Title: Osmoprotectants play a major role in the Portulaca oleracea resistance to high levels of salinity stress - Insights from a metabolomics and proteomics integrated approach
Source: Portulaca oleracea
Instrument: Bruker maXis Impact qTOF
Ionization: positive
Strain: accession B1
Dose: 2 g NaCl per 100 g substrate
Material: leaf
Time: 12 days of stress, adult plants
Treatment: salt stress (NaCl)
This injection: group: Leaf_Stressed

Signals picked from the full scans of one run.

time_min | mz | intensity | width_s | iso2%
1.38 | 731.434 | 6.8e3 | 4 | -
1.38 | 726.479 | 4.8e3 | 4 | -
1.38 | 565.405 | 4.6e3 | 7 | -
1.39 | 599.410 | 3.3e3 | 11 | -
1.39 | 747.409 | 2.6e3 | 2 | -
1.40 | 743.437 | 2.9e3 | 4 | -
1.40 | 375.268 | 2.7e3 | 4 | -
1.41 | 639.381 | 4.9e3 | 8 | -
1.42 | 585.426 | 3.2e3 | 7 | -
1.43 | 623.407 | 5.2e3 | 8 | 23
1.43 | 393.281 | 3.0e3 | 4 | -
1.43 | 601.424 | 2.8e4 | 9 | 10
1.44 | 600.418 | 4.1e4 | 9 | -
1.45 | 784.476 | 2.8e3 | 5 | -
1.46 | 748.476 | 2.7e3 | 4 | -
1.48 | 826.524 | 2.8e3 | 3 | -
1.51 | 510.356 | 3.6e3 | 5 | -
1.52 | 829.507 | 4.3e3 | 6 | -
1.53 | 824.551 | 3.8e3 | 6 | -
1.53 | 401.285 | 2.7e3 | 4 | -
1.57 | 786.491 | 5.1e3 | 4 | 22
1.57 | 469.329 | 2.7e3 | 59 | -
1.58 | 585.355 | 5.1e3 | 67 | -
1.58 | 813.512 | 3.4e3 | 6 | -
1.58 | 353.267 | 3.2e3 | 7 | -
1.58 | 828.538 | 4.2e3 | 6 | -
1.63 | 304.262 | 4.3e3 | 4 | -
1.65 | 288.921 | 3.0e3 | 50 | -
1.66 | 811.497 | 3.9e3 | 5 | -
1.66 | 806.543 | 3.9e3 | 6 | -
1.68 | 934.640 | 2.9e3 | 5 | -
1.68 | 762.491 | 8.0e3 | 4 | -
1.69 | 856.523 | 4.6e3 | 5 | 34
1.71 | 321.206 | 3.1e3 | 5 | -
1.72 | 804.538 | 3.7e3 | 5 | -
1.77 | 601.424 | 3.3e4 | 14 | 11
1.78 | 639.382 | 7.3e3 | 8 | 31
1.78 | 623.408 | 5.7e3 | 11 | 19
1.79 | 813.513 | 2.8e3 | 7 | -
1.87 | 858.539 | 3.2e3 | 5 | -
1.88 | 600.418 | 2.4e4 | 14 | -
1.88 | 381.298 | 3.0e3 | 7 | -
1.89 | 310.310 | 3.9e3 | 5 | -
1.93 | 294.938 | 3.1e3 | 52 | -
1.96 | 710.475 | 3.3e3 | 4 | -
1.96 | 740.524 | 2.9e3 | 6 | -
1.97 | 790.524 | 2.8e3 | 5 | -
2.00 | 413.267 | 1.8e4 | 5 | 8
2.00 | 429.241 | 1.1e4 | 5 | 14
2.01 | 839.495 | 3.0e3 | 5 | -
2.02 | 834.539 | 1.2e4 | 6 | 20
2.02 | 585.429 | 5.3e3 | 20 | -
2.03 | 391.285 | 2.5e4 | 6 | -
2.03 | 760.512 | 3.9e3 | 5 | -
2.04 | 743.485 | 4.0e3 | 5 | -
2.06 | 976.547 | 2.8e4 | 6 | -
2.06 | 1027.557 | 6.0e3 | 6 | -
2.06 | 978.550 | 4.4e3 | 6 | -
2.07 | 959.572 | 4.6e5 | 5 | 15
2.07 | 954.616 | 4.6e5 | 4 | 15
2.07 | 613.482 | 3.7e3 | 4 | -
2.07 | 586.434 | 2.8e3 | 13 | -
2.08 | 975.544 | 4.9e4 | 6 | -
2.08 | 860.555 | 4.2e3 | 6 | 25
2.08 | 1095.543 | 3.4e3 | 6 | 33
2.08 | 775.535 | 3.4e3 | 5 | -
2.09 | 977.548 | 1.2e4 | 6 | -
2.09 | 1028.560 | 3.8e3 | 7 | -
2.11 | 833.517 | 3.8e3 | 5 | -
2.12 | 850.543 | 5.6e3 | 5 | -
2.15 | 585.356 | 4.5e3 | 19 | -
2.18 | 712.492 | 6.4e3 | 6 | 21
2.18 | 573.488 | 3.6e3 | 8 | -
2.20 | 762.528 | 5.9e3 | 7 | 27
2.21 | 745.502 | 4.6e3 | 7 | 16
2.21 | 742.538 | 3.1e3 | 5 | -
2.21 | 593.276 | 2.9e3 | 5 | -
2.21 | 767.483 | 2.8e3 | 5 | -
2.24 | 360.324 | 2.7e4 | 6 | 5
2.25 | 338.343 | 1.4e5 | 6 | 3
2.25 | 376.298 | 8.5e3 | 5 | 13
2.25 | 469.330 | 2.7e3 | 19 | -
2.25 | 836.554 | 2.6e3 | 6 | -
2.26 | 321.315 | 8.1e3 | 5 | -
2.26 | 675.676 | 2.6e3 | 4 | -
2.30 | 568.429 | 9.1e4 | 10 | -
2.30 | 569.433 | 5.9e4 | 10 | -
2.32 | 551.426 | 1.1e5 | 7 | 11
2.32 | 460.366 | 2.5e3 | 8 | -
2.32 | 961.586 | 4.7e4 | 6 | 22
2.32 | 956.631 | 4.3e4 | 6 | 23
2.32 | 977.560 | 5.2e3 | 6 | 36
2.32 | 345.258 | 3.5e3 | 8 | -
2.32 | 429.315 | 2.5e3 | 6 | -
2.33 | 459.363 | 4.4e3 | 8 | -
2.34 | 599.447 | 4.1e3 | 9 | -
2.34 | 571.441 | 3.3e3 | 10 | -
2.34 | 476.365 | 2.8e3 | 10 | -
2.35 | 591.418 | 3.2e3 | 9 | -
2.37 | 570.437 | 1.5e4 | 10 | -
2.37 | 852.560 | 6.0e3 | 6 | 19
2.37 | 835.533 | 4.4e3 | 6 | -
2.38 | 309.279 | 4.2e3 | 6 | -
2.38 | 857.514 | 2.8e3 | 6 | -
2.39 | 736.491 | 8.6e3 | 6 | 18
2.39 | 419.317 | 3.2e3 | 13 | -
2.42 | 688.491 | 3.8e3 | 7 | -
2.43 | 778.539 | 1.3e5 | 6 | 14
2.43 | 862.571 | 4.7e3 | 7 | 27
2.44 | 800.525 | 1.2e4 | 9 | 13
2.44 | 583.416 | 2.7e3 | 8 | -
2.45 | 813.492 | 7.4e4 | 9 | -
2.45 | 817.505 | 3.8e3 | 8 | -
2.47 | 714.507 | 7.6e3 | 7 | 15
2.47 | 575.503 | 3.1e3 | 11 | -
2.48 | 797.519 | 3.4e5 | 8 | 12
2.48 | 793.620 | 1.2e4 | 5 | -
2.48 | 816.496 | 7.4e3 | 9 | -
2.48 | 764.544 | 5.4e3 | 7 | 22
2.48 | 747.517 | 4.7e3 | 7 | 14
2.49 | 812.555 | 1.9e4 | 6 | 32
2.49 | 792.872 | 2.8e3 | 6 | 39
2.50 | 865.504 | 6.4e3 | 7 | -
2.50 | 933.490 | 2.7e3 | 9 | -
2.51 | 792.564 | 1.2e6 | 6 | 11
2.51 | 613.483 | 8.4e4 | 6 | 10
2.51 | 1572.048 | 4.1e4 | 5 | 54
2.51 | 775.536 | 1.6e4 | 6 | 18
2.51 | 815.495 | 1.5e4 | 10 | -
2.51 | 1567.093 | 1.1e4 | 4 | 57
2.51 | 335.258 | 1.0e4 | 6 | -
2.51 | 793.274 | 6.4e3 | 5 | 27
2.51 | 792.987 | 3.9e3 | 6 | -
2.51 | 595.472 | 3.7e3 | 6 | -
2.52 | 1588.021 | 4.0e3 | 6 | 68
2.52 | 289.289 | 2.8e3 | 5 | -
2.52 | 307.299 | 2.5e3 | 7 | -
2.52 | 445.369 | 5.8e4 | 6 | 7
2.52 | 549.489 | 1.6e4 | 6 | 14
2.53 | 721.502 | 1.4e4 | 6 | 13
2.53 | 738.529 | 9.8e3 | 6 | -
2.54 | 463.379 | 3.0e3 | 6 | -
2.56 | 838.572 | 4.9e3 | 7 | -
2.56 | 501.334 | 4.4e3 | 4 | -
2.56 | 743.483 | 2.9e3 | 7 | -
2.57 | 485.361 | 8.8e3 | 5 | -
2.57 | 932.631 | 1.4e4 | 6 | 23
2.57 | 415.361 | 2.8e3 | 6 | -
2.58 | 937.586 | 1.5e4 | 5 | 23
2.63 | 958.647 | 1.3e4 | 7 | 21
2.63 | 469.330 | 2.4e3 | 19 | -
2.64 | 963.602 | 1.7e4 | 7 | 25
2.64 | 754.538 | 2.7e3 | 10 | -
2.66 | 568.429 | 6.5e4 | 8 | -
2.66 | 597.413 | 5.6e3 | 8 | -
2.67 | 591.418 | 2.6e3 | 8 | -
2.67 | 607.392 | 2.8e3 | 7 | -
2.68 | 569.432 | 3.1e4 | 8 | -
2.68 | 384.371 | 4.4e3 | 7 | -
2.68 | 613.387 | 4.0e3 | 8 | 20
2.70 | 395.368 | 5.5e3 | 6 | 12
2.71 | 383.368 | 1.3e4 | 7 | -
2.72 | 738.507 | 2.7e4 | 6 | -
2.72 | 601.387 | 8.4e3 | 7 | 20
2.72 | 773.518 | 2.7e3 | 6 | -
2.72 | 585.413 | 1.2e4 | 7 | -
2.72 | 580.458 | 4.8e3 | 7 | -
2.72 | 760.489 | 3.5e3 | 6 | 19
2.73 | 585.356 | 4.6e3 | 14 | -
2.73 | 690.507 | 4.2e3 | 8 | -
2.75 | 740.543 | 1.0e4 | 7 | -
2.75 | 938.510 | 3.1e3 | 6 | -
2.76 | 780.555 | 3.8e5 | 7 | 10
2.76 | 551.504 | 1.6e4 | 7 | 10
2.76 | 723.517 | 1.3e4 | 7 | 16
2.76 | 745.499 | 5.9e3 | 7 | 16
2.76 | 870.523 | 3.0e3 | 6 | -
2.76 | 767.482 | 2.5e3 | 6 | -
2.77 | 802.537 | 1.7e4 | 10 | 16
2.78 | 1194.819 | 3.6e3 | 7 | -
2.79 | 818.511 | 4.8e3 | 11 | -
2.79 | 742.541 | 4.6e3 | 9 | 19
2.80 | 311.295 | 3.3e3 | 6 | -
2.82 | 716.520 | 3.6e3 | 20 | -
2.83 | 617.504 | 2.5e3 | 7 | -
2.84 | 749.533 | 6.0e3 | 7 | -
2.84 | 577.520 | 5.9e3 | 7 | -
2.84 | 867.520 | 3.0e3 | 7 | -
2.85 | 799.534 | 2.0e5 | 7 | 13
2.85 | 815.507 | 5.5e4 | 8 | 24
2.85 | 766.559 | 6.7e3 | 7 | 41
2.85 | 777.552 | 3.7e3 | 7 | -
2.86 | 794.579 | 2.1e5 | 6 | 13
2.86 | 615.499 | 1.6e4 | 7 | -
2.86 | 1576.079 | 4.9e3 | 5 | 66
2.86 | 730.539 | 2.9e3 | 7 | -
2.87 | 750.537 | 3.2e3 | 6 | -
2.90 | 446.372 | 3.1e3 | 15 | -
2.92 | 1191.843 | 2.7e3 | 4 | 44
2.93 | 397.384 | 9.7e4 | 7 | 7
2.93 | 599.429 | 6.0e4 | 7 | 9
2.93 | 594.474 | 3.2e4 | 8 | 12
2.93 | 1175.868 | 1.4e4 | 5 | 35
2.93 | 934.647 | 1.3e4 | 6 | 22
2.94 | 615.403 | 2.7e4 | 7 | 16
2.94 | 939.601 | 1.5e4 | 6 | 23
2.94 | 667.416 | 3.5e3 | 7 | -
2.97 | 1045.804 | 4.4e3 | 5 | 28
3.02 | 429.374 | 9.7e4 | 7 | 6
3.02 | 469.366 | 3.2e4 | 7 | 7
3.02 | 485.340 | 1.7e4 | 7 | 14
3.02 | 915.741 | 5.8e3 | 6 | 28
3.02 | 447.383 | 2.9e3 | 19 | -
3.05 | 714.508 | 2.2e4 | 8 | -
3.06 | 736.489 | 2.9e3 | 7 | -
3.08 | 445.369 | 1.3e4 | 8 | -
3.08 | 846.524 | 3.0e3 | 7 | 30
3.10 | 756.556 | 3.7e5 | 7 | 11
3.10 | 762.505 | 3.9e3 | 7 | 20
3.10 | 914.511 | 3.5e3 | 9 | 23
3.11 | 740.523 | 2.8e4 | 8 | 15
3.11 | 778.537 | 1.7e4 | 8 | -
3.11 | 794.510 | 3.8e3 | 8 | -
3.12 | 469.317 | 2.7e3 | 2 | -
3.12 | 431.353 | 4.9e4 | 7 | 5
3.12 | 409.384 | 3.7e3 | 14 | -
3.12 | 453.335 | 2.8e3 | 7 | -
3.13 | 465.351 | 2.8e3 | 12 | -
3.13 | 485.305 | 2.7e3 | 10 | -
3.15 | 872.540 | 3.5e3 | 10 | -
3.16 | 782.622 | 1.1e4 | 6 | -
3.16 | 451.358 | 4.4e3 | 8 | -
3.17 | 783.574 | 1.7e5 | 10 | 6
3.17 | 806.558 | 3.3e3 | 10 | -
3.17 | 601.445 | 3.0e3 | 7 | -
3.17 | 940.526 | 3.3e3 | 10 | -
3.18 | 791.508 | 4.9e3 | 9 | -
3.19 | 782.571 | 4.0e5 | 10 | -
3.19 | 804.552 | 1.8e4 | 12 | -
3.19 | 820.526 | 4.6e3 | 13 | 25
3.19 | 405.373 | 3.0e3 | 16 | -
3.20 | 965.618 | 1.7e4 | 8 | 25
3.20 | 960.663 | 1.5e4 | 8 | 26
3.20 | 775.534 | 1.2e4 | 8 | 19
3.20 | 744.555 | 4.3e3 | 10 | 23
3.21 | 805.608 | 2.9e3 | 9 | -
3.21 | 792.511 | 2.5e3 | 8 | -
3.22 | 770.578 | 7.7e3 | 8 | -
3.22 | 490.474 | 1.3e4 | 8 | 10
3.22 | 747.608 | 3.2e3 | 13 | -
3.25 | 788.625 | 3.3e3 | 7 | -
3.27 | 617.514 | 3.8e3 | 8 | -
3.27 | 801.550 | 6.9e4 | 8 | 16
3.27 | 796.594 | 4.5e4 | 8 | 16
3.27 | 817.523 | 3.0e4 | 9 | 21
3.27 | 810.607 | 3.0e3 | 9 | -
3.29 | 465.392 | 4.8e3 | 7 | -
3.29 | 443.411 | 4.3e3 | 8 | -
3.30 | 910.647 | 3.0e3 | 8 | -
3.31 | 915.603 | 3.5e3 | 8 | 29
3.40 | 732.555 | 3.5e3 | 11 | -
3.42 | 936.663 | 3.0e3 | 8 | -
3.44 | 585.356 | 5.9e3 | 54 | -
3.44 | 941.618 | 5.3e3 | 8 | 26
3.47 | 718.531 | 6.0e3 | 9 | -
3.48 | 416.365 | 1.1e4 | 8 | -
3.48 | 454.321 | 6.2e3 | 8 | -
3.49 | 738.505 | 6.2e3 | 8 | 19
3.49 | 415.358 | 4.7e3 | 9 | -
3.50 | 716.523 | 4.5e4 | 8 | -
3.50 | 417.372 | 6.7e3 | 9 | -
3.50 | 630.510 | 3.3e3 | 8 | -
3.51 | 760.487 | 3.0e3 | 8 | 28
3.51 | 438.348 | 2.9e3 | 8 | -
3.55 | 780.552 | 2.4e4 | 10 | -
3.55 | 848.539 | 6.4e3 | 7 | 13
3.55 | 651.438 | 4.6e3 | 8 | -
3.56 | 758.571 | 5.3e5 | 8 | 10
3.56 | 796.526 | 5.0e3 | 8 | -
3.56 | 635.465 | 3.3e3 | 8 | -
3.56 | 916.526 | 6.7e3 | 9 | 18
3.63 | 742.538 | 1.0e4 | 8 | -
3.63 | 963.681 | 4.9e3 | 9 | -
3.66 | 967.633 | 1.2e4 | 8 | -
3.66 | 962.677 | 8.3e3 | 9 | -
3.68 | 806.567 | 1.5e4 | 10 | -
3.68 | 793.522 | 4.5e3 | 8 | 33
3.68 | 969.639 | 2.7e3 | 8 | -
3.69 | 784.586 | 3.0e5 | 11 | 11
3.69 | 777.549 | 1.0e4 | 8 | 20
3.69 | 469.330 | 2.8e3 | 42 | -
3.70 | 772.592 | 5.4e3 | 9 | -
3.70 | 942.542 | 4.1e3 | 8 | -
3.70 | 874.554 | 3.5e3 | 9 | -
3.71 | 822.541 | 3.5e3 | 10 | 25
3.74 | 746.569 | 4.7e3 | 9 | -
3.80 | 945.477 | 4.1e3 | 9 | -
3.82 | 906.513 | 2.0e4 | 7 | -
3.82 | 819.538 | 6.4e3 | 8 | 31
3.83 | 803.564 | 2.1e4 | 8 | 18
3.84 | 929.503 | 1.3e4 | 9 | 48
3.84 | 798.609 | 1.2e4 | 8 | 19
3.85 | 907.521 | 1.0e5 | 8 | 36
3.85 | 421.402 | 4.0e3 | 9 | -
3.85 | 946.480 | 3.9e3 | 9 | -
3.91 | 381.410 | 4.1e3 | 9 | -
3.94 | 881.736 | 9.8e3 | 9 | -
3.95 | 429.374 | 1.4e5 | 9 | -
3.95 | 430.380 | 1.2e5 | 10 | -
3.96 | 501.334 | 3.1e3 | 10 | -
3.97 | 469.342 | 1.6e4 | 10 | 15
3.97 | 452.363 | 1.5e4 | 9 | -
3.97 | 453.369 | 1.4e4 | 9 | -
3.97 | 897.711 | 3.2e3 | 10 | 52
3.98 | 468.337 | 2.3e4 | 10 | -
3.98 | 772.585 | 8.0e3 | 12 | -
3.98 | 882.740 | 7.2e3 | 9 | 16
3.98 | 485.359 | 4.6e3 | 10 | -
3.99 | 431.389 | 2.5e5 | 8 | 5
3.99 | 445.368 | 3.0e4 | 9 | 20
4.01 | 773.588 | 4.4e3 | 11 | -
4.02 | 818.662 | 2.7e3 | 10 | -
4.03 | 734.570 | 5.2e3 | 9 | 16
4.05 | 803.565 | 1.3e4 | 8 | -
4.06 | 819.539 | 4.0e3 | 5 | 27
4.06 | 855.617 | 2.7e3 | 9 | -
4.06 | 816.656 | 1.3e4 | 10 | -
4.08 | 838.638 | 1.4e4 | 9 | 21
4.08 | 854.612 | 3.5e3 | 9 | -
4.09 | 718.538 | 1.1e4 | 9 | -
4.10 | 632.525 | 8.8e3 | 8 | -
4.10 | 637.480 | 6.2e3 | 8 | 14
4.11 | 653.454 | 9.9e3 | 7 | 20
4.11 | 471.796 | 2.5e3 | 4 | -
4.11 | 518.505 | 1.3e4 | 9 | -
4.16 | 850.555 | 3.9e3 | 10 | -
4.16 | 760.586 | 3.0e5 | 10 | 11
4.16 | 782.567 | 1.5e4 | 11 | -
4.17 | 798.541 | 3.1e3 | 9 | -
4.18 | 918.542 | 5.1e3 | 9 | -
4.18 | 851.558 | 2.5e3 | 10 | -
4.26 | 969.649 | 3.1e3 | 9 | 29
4.28 | 485.304 | 2.5e3 | 29 | -
4.32 | 779.565 | 3.8e3 | 10 | -
4.35 | 429.241 | 5.3e3 | 80 | -
4.36 | 744.554 | 1.2e4 | 10 | -
4.39 | 824.558 | 2.5e3 | 13 | 35
4.40 | 716.596 | 3.2e3 | 10 | -
4.41 | 808.583 | 9.9e3 | 14 | 19
4.41 | 876.571 | 2.9e3 | 13 | -
4.45 | 786.602 | 2.1e5 | 13 | 12
4.45 | 944.558 | 3.6e3 | 13 | -
4.46 | 953.562 | 3.1e3 | 10 | 42
4.47 | 413.268 | 8.2e3 | 533 | -
4.47 | 445.368 | 4.1e3 | 12 | -
4.55 | 533.412 | 4.0e3 | 9 | -
4.55 | 517.438 | 2.9e3 | 9 | -
4.56 | 852.654 | 3.3e3 | 9 | -
4.56 | 680.481 | 1.9e4 | 9 | 13
4.56 | 685.436 | 7.2e3 | 9 | -
4.56 | 830.671 | 3.3e3 | 7 | -
4.57 | 663.454 | 4.4e4 | 9 | 12
4.57 | 701.410 | 9.4e3 | 9 | 19
4.61 | 805.581 | 8.8e3 | 11 | 18
4.61 | 800.625 | 5.3e3 | 10 | -
4.61 | 821.555 | 4.2e3 | 10 | -
4.62 | 775.605 | 2.7e3 | 12 | -
4.63 | 801.628 | 3.2e3 | 10 | -
4.65 | 608.525 | 1.3e4 | 9 | -
4.65 | 774.601 | 5.1e3 | 12 | -
4.65 | 591.499 | 4.2e3 | 8 | -
4.65 | 629.454 | 1.7e4 | 9 | 20
4.65 | 613.481 | 1.5e4 | 9 | 13
4.70 | 414.270 | 3.2e3 | 80 | -
4.71 | 409.383 | 2.9e3 | 14 | -
4.72 | 456.426 | 3.5e3 | 9 | -
4.73 | 415.430 | 8.1e3 | 10 | -
4.73 | 471.397 | 4.9e3 | 9 | 15
4.74 | 655.470 | 1.0e4 | 11 | 25
4.74 | 639.496 | 9.4e3 | 10 | 12
4.74 | 634.541 | 8.9e3 | 10 | 15
4.75 | 455.423 | 7.4e3 | 9 | -
4.75 | 294.938 | 3.4e3 | 39 | -
4.78 | 423.421 | 3.1e3 | 9 | -
4.81 | 812.617 | 4.3e3 | 13 | -
4.82 | 445.368 | 2.5e3 | 11 | -
4.83 | 427.394 | 6.2e3 | 11 | -
4.87 | 430.377 | 3.2e3 | 14 | -
4.90 | 429.373 | 9.3e3 | 14 | -
4.94 | 852.571 | 4.6e3 | 12 | -
4.94 | 469.330 | 3.1e3 | 448 | -
4.95 | 765.611 | 9.9e3 | 11 | -
4.96 | 920.558 | 5.2e3 | 13 | -
4.97 | 800.557 | 4.8e3 | 10 | -
4.97 | 853.574 | 2.7e3 | 12 | -
4.97 | 800.617 | 2.7e3 | 12 | -
4.98 | 762.603 | 4.5e5 | 10 | 10
4.98 | 784.583 | 2.0e4 | 13 | -
5.05 | 383.368 | 5.6e3 | 10 | -
5.07 | 866.670 | 2.7e4 | 11 | 18
